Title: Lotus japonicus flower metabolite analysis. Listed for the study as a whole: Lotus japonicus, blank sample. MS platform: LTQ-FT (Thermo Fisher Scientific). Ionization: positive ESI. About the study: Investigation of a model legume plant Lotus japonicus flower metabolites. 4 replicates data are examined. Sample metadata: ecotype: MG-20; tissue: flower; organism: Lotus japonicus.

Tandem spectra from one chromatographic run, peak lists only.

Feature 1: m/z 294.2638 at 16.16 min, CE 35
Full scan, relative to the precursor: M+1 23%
249.0178 (999), 250.0416 (108), 173.0180 (21)

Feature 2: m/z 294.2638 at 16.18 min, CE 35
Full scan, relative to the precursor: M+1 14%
249.0238 (999), 250.0171 (104), 173.1382 (23)

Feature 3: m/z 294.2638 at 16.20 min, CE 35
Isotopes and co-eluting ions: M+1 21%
249.0193 (999), 249.9887 (80), 173.0756 (26)

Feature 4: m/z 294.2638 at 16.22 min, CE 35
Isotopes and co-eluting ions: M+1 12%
248.9954 (999), 250.1036 (91), 173.0298 (26)

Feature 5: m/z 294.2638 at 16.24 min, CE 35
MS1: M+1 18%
249.0243 (999), 250.0198 (103), 173.0987 (30)

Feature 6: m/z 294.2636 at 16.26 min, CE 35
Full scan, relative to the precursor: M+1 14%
249.0593 (999), 250.0890 (96), 172.9245 (22), 278.0032 (22)

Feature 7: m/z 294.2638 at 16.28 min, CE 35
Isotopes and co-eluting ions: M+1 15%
249.0699 (999), 250.0426 (84), 173.1066 (24), 278.1394 (22)

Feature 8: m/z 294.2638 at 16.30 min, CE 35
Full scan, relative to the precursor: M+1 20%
248.9848 (999), 250.0765 (111), 278.1321 (40)

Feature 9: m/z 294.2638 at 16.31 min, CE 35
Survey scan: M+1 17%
249.0597 (999), 250.0372 (95), 278.1668 (54), 173.1456 (32)

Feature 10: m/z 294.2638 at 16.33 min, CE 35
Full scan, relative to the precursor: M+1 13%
249.0218 (999), 250.0264 (73), 278.2155 (50), 173.0357 (26)

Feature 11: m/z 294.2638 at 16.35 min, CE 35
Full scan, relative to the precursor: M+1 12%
248.9642 (999), 249.9934 (76), 278.1127 (69), 173.0428 (23)

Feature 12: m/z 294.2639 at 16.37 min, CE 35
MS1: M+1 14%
249.0299 (999), 250.0500 (108), 278.0779 (82), 173.0377 (26)

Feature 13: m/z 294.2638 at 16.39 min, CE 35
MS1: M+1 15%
249.0498 (999), 250.0231 (108), 278.1893 (83), 172.9822 (27)

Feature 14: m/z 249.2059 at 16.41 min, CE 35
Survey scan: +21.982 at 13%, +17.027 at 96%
173.0125 (999), 114.9872 (338), 117.0524 (131), 230.9731 (64), 175.0623 (60), 101.0856 (54), 174.0815 (49), 230.0279 (30), 133.0398 (22)

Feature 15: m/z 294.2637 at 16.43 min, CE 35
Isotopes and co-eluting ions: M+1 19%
249.0328 (999), 250.0671 (51), 278.1116 (38), 173.0403 (26)

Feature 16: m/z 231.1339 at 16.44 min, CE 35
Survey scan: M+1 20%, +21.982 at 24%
213.0947 (999), 172.0578 (119), 214.0694 (101), 171.1511 (30)

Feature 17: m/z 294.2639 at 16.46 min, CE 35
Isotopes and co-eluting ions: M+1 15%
249.0209 (999), 249.9724 (91), 278.0632 (37), 173.0686 (23)

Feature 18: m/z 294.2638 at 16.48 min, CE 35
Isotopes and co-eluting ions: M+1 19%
249.0077 (999), 250.0900 (87), 173.1391 (24), 278.1406 (22)

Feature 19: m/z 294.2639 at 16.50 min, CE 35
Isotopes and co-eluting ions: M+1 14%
249.0614 (999), 250.0305 (80), 173.0758 (26)

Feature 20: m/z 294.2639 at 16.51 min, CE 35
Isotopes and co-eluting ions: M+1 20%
249.0104 (999), 250.0315 (102), 172.9285 (33)

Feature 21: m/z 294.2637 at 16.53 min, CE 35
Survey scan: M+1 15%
249.0478 (999), 250.0161 (59), 172.9978 (27)

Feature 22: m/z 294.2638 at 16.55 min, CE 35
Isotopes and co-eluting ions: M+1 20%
249.0672 (999), 250.1554 (67), 172.9449 (30)

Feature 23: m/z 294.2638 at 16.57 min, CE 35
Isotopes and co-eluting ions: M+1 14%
249.0269 (999), 249.9969 (75), 173.0437 (24)

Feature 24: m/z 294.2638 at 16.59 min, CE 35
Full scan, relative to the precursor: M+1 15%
249.0701 (999), 250.0025 (54)

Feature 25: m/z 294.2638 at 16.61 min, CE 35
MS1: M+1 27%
249.0809 (999), 250.0515 (61), 173.0673 (25)

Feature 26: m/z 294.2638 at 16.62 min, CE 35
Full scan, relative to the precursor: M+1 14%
249.0339 (999), 250.1236 (75), 173.0549 (28)

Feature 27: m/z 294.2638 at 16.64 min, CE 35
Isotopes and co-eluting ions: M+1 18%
249.0148 (999), 249.9725 (79), 173.1487 (23)

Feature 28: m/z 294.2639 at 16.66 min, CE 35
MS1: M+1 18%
248.9864 (999), 249.9786 (86), 173.0452 (32)

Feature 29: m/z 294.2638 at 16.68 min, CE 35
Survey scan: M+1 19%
249.0370 (999), 250.0933 (96), 173.0489 (33)

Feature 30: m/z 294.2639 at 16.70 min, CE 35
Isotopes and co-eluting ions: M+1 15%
249.0136 (999), 250.1096 (88)

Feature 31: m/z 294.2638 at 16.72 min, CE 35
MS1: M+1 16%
249.0276 (999), 250.0859 (101), 172.9723 (22)

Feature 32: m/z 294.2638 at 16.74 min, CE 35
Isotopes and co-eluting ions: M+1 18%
249.0221 (999), 250.0168 (72), 173.1489 (24)

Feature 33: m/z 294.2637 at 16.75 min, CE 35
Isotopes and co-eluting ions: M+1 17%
249.0118 (999), 250.1169 (111)

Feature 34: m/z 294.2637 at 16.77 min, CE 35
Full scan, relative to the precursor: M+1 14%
249.0583 (999), 250.0444 (96), 173.0841 (31)

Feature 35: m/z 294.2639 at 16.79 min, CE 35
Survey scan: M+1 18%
249.0438 (999), 250.1230 (120)

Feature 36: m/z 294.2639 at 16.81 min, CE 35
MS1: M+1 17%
249.0087 (999), 250.0669 (48), 173.0708 (21)

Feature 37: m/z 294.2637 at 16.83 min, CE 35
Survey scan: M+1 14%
249.0160 (999), 250.0978 (81), 173.0063 (23)

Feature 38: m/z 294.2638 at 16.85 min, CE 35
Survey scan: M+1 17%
249.0311 (999), 249.9386 (107), 172.9954 (23)

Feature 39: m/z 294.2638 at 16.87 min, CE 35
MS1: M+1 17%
249.0393 (999), 250.0449 (103), 278.1837 (31), 173.0105 (24)

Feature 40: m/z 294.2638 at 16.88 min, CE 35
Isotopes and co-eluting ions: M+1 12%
249.0393 (999), 250.0258 (102), 278.0685 (43), 173.1193 (32)

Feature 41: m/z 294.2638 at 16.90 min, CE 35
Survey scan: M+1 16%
249.0666 (999), 250.1138 (77), 278.1932 (53), 180.1322 (28), 172.9969 (22)

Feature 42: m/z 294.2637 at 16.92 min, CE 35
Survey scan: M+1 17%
249.0338 (999), 278.0331 (107), 250.0692 (106), 180.1431 (37), 173.0970 (27)

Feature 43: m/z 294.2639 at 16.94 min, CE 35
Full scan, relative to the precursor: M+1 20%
249.0655 (999), 278.1557 (134), 250.1300 (78), 180.1729 (63), 173.1265 (21)

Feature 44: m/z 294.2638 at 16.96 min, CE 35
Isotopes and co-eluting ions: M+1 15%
249.0519 (999), 278.1222 (195), 180.0551 (83), 250.0389 (75), 172.9703 (21)

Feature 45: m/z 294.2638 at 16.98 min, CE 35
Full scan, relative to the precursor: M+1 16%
249.0255 (999), 278.1375 (201), 250.0456 (130), 180.1338 (98), 162.8030 (30)

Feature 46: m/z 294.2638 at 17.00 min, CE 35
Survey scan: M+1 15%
249.0793 (999), 278.0812 (232), 180.1020 (105), 250.0638 (105), 162.9489 (31), 172.9713 (25)

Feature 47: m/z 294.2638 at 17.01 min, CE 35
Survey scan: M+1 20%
249.0134 (999), 278.1242 (130), 250.0329 (108), 180.0448 (84), 163.0839 (29), 173.1726 (29)

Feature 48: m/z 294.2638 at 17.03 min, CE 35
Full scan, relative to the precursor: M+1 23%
248.9943 (999), 278.1084 (141), 249.9884 (105), 180.0981 (64), 173.0459 (23), 162.9092 (23)

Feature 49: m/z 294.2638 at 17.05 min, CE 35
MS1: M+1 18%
249.0140 (999), 278.0935 (117), 249.9933 (93), 180.1062 (49), 173.0511 (21)

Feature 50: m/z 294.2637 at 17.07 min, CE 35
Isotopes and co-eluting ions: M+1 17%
249.0694 (999), 250.0234 (90), 278.1734 (62), 180.1645 (28), 172.9427 (28)

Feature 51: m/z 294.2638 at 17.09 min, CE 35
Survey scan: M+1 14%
249.0486 (999), 250.0781 (70), 278.1285 (35), 173.1343 (24), 180.0465 (22)

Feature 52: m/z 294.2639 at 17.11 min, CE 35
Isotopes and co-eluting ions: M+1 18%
249.0591 (999), 250.0535 (111), 278.2193 (46), 173.0541 (27)

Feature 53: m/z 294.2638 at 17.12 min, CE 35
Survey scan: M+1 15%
249.0139 (999), 250.1190 (81), 173.0450 (28), 278.2114 (24)

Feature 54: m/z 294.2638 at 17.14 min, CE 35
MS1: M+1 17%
249.0057 (999), 250.0535 (79), 173.0312 (26)

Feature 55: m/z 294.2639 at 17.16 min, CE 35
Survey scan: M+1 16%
249.0695 (999), 250.0405 (78), 173.0327 (29)

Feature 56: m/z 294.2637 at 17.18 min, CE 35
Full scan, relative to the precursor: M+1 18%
248.9832 (999), 250.0933 (98), 173.1630 (32), 262.0768 (21)

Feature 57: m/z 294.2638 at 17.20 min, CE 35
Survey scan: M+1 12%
249.0263 (999), 250.0674 (69), 172.9906 (30), 262.1155 (21)

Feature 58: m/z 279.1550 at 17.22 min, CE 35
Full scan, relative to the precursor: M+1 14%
262.0470 (999), 180.0309 (60), 263.1096 (43), 162.9517 (37)

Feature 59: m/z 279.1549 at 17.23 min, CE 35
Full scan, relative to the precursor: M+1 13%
262.0448 (999), 180.0241 (63), 263.0872 (57), 162.9987 (40)

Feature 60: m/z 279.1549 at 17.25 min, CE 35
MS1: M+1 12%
262.0921 (999), 179.9940 (64), 263.1642 (59), 162.9896 (43)

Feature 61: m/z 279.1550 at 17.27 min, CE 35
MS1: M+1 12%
262.1153 (999), 263.1551 (102), 180.0267 (59), 162.9677 (49)

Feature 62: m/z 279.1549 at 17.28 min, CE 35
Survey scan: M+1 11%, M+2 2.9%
262.1157 (999), 180.1595 (55), 162.9842 (42), 263.2486 (30)

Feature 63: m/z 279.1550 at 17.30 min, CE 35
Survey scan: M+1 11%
262.0456 (999), 180.0273 (69), 263.1232 (63), 163.0552 (41)

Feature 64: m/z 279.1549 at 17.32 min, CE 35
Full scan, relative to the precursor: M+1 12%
262.0815 (999), 263.1583 (84), 180.0120 (63), 162.8557 (41)

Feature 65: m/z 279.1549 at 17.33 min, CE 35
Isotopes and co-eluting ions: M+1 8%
262.0551 (999), 263.1685 (80), 180.0611 (73), 163.0894 (41)

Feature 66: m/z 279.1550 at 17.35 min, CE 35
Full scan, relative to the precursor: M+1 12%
262.0296 (999), 180.0963 (76), 263.1196 (59), 162.8720 (42)

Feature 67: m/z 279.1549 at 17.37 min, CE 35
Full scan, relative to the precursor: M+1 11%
262.0762 (999), 263.1883 (72), 180.0388 (58), 162.9199 (45)

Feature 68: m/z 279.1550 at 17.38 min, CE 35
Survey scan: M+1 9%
262.0428 (999), 180.0151 (63), 162.8694 (46), 263.2205 (41)

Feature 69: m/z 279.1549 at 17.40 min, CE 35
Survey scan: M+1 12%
262.0780 (999), 263.1014 (76), 180.1744 (64), 162.8602 (45)

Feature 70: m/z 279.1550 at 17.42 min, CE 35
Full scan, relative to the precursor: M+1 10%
262.0918 (999), 261.1993 (127), 263.1117 (88), 180.0498 (65), 230.7350 (40)

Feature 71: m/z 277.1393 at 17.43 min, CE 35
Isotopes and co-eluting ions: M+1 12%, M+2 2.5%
260.0151 (999), 162.8584 (170), 180.0982 (164), 261.0359 (80), 145.0298 (57), 140.1666 (41)

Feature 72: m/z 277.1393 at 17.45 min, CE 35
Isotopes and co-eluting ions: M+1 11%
260.0627 (999), 162.9178 (191), 180.0726 (187), 261.1010 (53), 145.0737 (53), 140.0168 (35)

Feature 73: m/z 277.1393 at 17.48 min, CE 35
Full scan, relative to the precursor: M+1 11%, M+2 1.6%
260.0445 (999), 162.8684 (198), 180.0718 (180), 261.0574 (76), 144.9196 (59), 140.1340 (30)

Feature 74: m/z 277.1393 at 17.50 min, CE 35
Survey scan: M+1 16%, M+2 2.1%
260.0309 (999), 162.8476 (179), 180.0429 (149), 261.1412 (59), 144.8910 (47), 140.1569 (31)

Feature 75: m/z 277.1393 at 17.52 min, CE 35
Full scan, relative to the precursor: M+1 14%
260.0440 (999), 162.9561 (189), 180.0037 (169), 261.0716 (75), 145.0358 (58), 140.0860 (32)

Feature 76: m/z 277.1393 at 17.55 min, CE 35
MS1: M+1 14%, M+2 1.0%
260.0363 (999), 162.8526 (190), 180.0418 (186), 261.0488 (74), 144.8908 (59)

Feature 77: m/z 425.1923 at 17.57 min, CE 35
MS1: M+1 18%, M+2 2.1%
166.1148 (999)

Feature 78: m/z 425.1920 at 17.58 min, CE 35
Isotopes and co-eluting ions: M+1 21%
166.1121 (999)

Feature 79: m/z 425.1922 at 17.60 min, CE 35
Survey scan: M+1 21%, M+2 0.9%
166.0597 (999)

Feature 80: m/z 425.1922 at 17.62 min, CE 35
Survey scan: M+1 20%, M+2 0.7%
166.0565 (999)

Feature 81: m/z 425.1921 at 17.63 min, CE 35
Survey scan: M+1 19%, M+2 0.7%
166.0432 (999)

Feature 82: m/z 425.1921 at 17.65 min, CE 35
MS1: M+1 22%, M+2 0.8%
166.0950 (999)

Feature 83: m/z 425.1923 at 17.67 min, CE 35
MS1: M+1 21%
166.0273 (999)

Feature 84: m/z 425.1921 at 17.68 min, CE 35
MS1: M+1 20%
166.0285 (999)

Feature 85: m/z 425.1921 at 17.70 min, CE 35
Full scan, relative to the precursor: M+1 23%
166.0620 (999)

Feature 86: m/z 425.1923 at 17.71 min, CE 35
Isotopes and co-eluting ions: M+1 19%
166.0674 (999)

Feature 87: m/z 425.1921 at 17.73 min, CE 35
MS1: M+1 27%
166.0355 (999)

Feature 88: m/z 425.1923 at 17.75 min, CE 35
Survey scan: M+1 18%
166.0553 (999)

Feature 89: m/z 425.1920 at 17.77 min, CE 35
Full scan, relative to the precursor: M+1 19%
166.0370 (999)

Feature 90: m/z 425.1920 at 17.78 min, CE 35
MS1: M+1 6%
166.0652 (999)

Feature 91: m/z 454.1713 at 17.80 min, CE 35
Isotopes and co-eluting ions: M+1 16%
288.9745 (999), 362.1389 (33), 407.0867 (23), 408.0320 (22), 436.1690 (21)

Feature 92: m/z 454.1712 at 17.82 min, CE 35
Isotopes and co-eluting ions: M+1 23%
289.1284 (999), 361.9116 (32), 436.0645 (24), 308.1401 (20)

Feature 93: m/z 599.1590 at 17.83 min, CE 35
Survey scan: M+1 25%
311.0769 (999)

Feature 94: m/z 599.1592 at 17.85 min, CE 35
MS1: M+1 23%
311.1022 (999)

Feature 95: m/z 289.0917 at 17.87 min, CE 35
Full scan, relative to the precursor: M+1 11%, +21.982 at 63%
126.9860 (999), 127.9852 (21)

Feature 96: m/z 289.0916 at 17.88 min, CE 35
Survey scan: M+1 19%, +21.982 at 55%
126.9878 (999), 128.0582 (33)

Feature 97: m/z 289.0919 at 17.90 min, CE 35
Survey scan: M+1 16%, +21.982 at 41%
127.0447 (999), 128.0521 (38), 198.9457 (26), 270.9491 (20)

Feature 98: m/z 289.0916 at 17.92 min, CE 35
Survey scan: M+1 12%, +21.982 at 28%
127.0209 (999), 198.9176 (32), 270.8850 (25)

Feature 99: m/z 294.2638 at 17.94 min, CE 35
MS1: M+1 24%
249.0078 (999), 249.9705 (82), 173.0555 (31)

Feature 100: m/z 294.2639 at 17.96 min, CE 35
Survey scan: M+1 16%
249.0533 (999), 250.0442 (94), 172.9994 (29)
